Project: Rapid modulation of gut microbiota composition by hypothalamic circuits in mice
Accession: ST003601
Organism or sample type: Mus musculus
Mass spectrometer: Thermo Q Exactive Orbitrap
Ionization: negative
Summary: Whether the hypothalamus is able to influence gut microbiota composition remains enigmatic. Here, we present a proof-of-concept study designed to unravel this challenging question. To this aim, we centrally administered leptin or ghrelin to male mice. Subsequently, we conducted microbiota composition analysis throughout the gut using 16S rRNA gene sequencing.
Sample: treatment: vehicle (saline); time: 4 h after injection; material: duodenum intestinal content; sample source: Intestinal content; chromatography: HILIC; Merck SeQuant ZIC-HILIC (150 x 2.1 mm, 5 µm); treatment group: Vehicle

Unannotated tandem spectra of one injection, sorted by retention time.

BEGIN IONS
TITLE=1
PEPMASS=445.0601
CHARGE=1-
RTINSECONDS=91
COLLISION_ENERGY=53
64.9718 399
71.9185 495
79.9577 869
91.9893 676
96.9611 999
153.1105 518
166.2092 493
196.1222 480
270.7933 530
END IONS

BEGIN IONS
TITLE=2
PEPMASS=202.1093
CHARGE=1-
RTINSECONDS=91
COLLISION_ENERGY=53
54.3011 564
55.1169 469
56.3590 503
58.3831 424
62.6790 490
67.8140 475
78.1694 454
79.9579 999
82.2716 505
135.8149 542
END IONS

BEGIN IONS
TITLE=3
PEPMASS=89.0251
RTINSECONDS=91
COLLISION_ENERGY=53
71.0140 32
87.0095 26
89.0252 999
END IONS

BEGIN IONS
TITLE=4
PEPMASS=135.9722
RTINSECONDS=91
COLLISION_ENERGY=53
79.9577 69
80.9656 136
90.0285 16
91.9915 9
105.9616 54
135.9722 999
END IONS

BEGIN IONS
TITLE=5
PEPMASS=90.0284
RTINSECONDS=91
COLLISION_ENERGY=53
72.0172 31
88.0129 22
90.0285 999
END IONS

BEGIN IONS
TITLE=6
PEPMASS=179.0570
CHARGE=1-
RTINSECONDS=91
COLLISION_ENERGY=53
89.0251 999
END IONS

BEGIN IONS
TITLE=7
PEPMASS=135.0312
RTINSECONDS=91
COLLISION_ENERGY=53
89.0251 999
END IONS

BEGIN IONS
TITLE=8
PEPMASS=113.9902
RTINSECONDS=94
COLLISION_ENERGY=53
68.9958 999
69.9994 890
91.9886 368
91.9944 386
END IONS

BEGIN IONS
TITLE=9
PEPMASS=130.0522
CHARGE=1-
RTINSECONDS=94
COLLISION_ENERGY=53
58.0297 93
88.0411 999
89.0251 35
130.0523 89
END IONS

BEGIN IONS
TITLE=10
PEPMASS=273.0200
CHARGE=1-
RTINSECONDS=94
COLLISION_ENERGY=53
68.9959 999
89.0252 350
112.9871 231
182.9898 45
END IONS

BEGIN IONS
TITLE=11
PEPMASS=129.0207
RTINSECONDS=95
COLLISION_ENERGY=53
83.9863 97
84.9440 342
85.0301 999
91.9904 358
126.1636 87
129.0211 127
END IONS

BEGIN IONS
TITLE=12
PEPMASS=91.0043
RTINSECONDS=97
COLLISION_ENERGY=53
50.8297 771
59.5867 980
68.5272 999
75.4890 955
END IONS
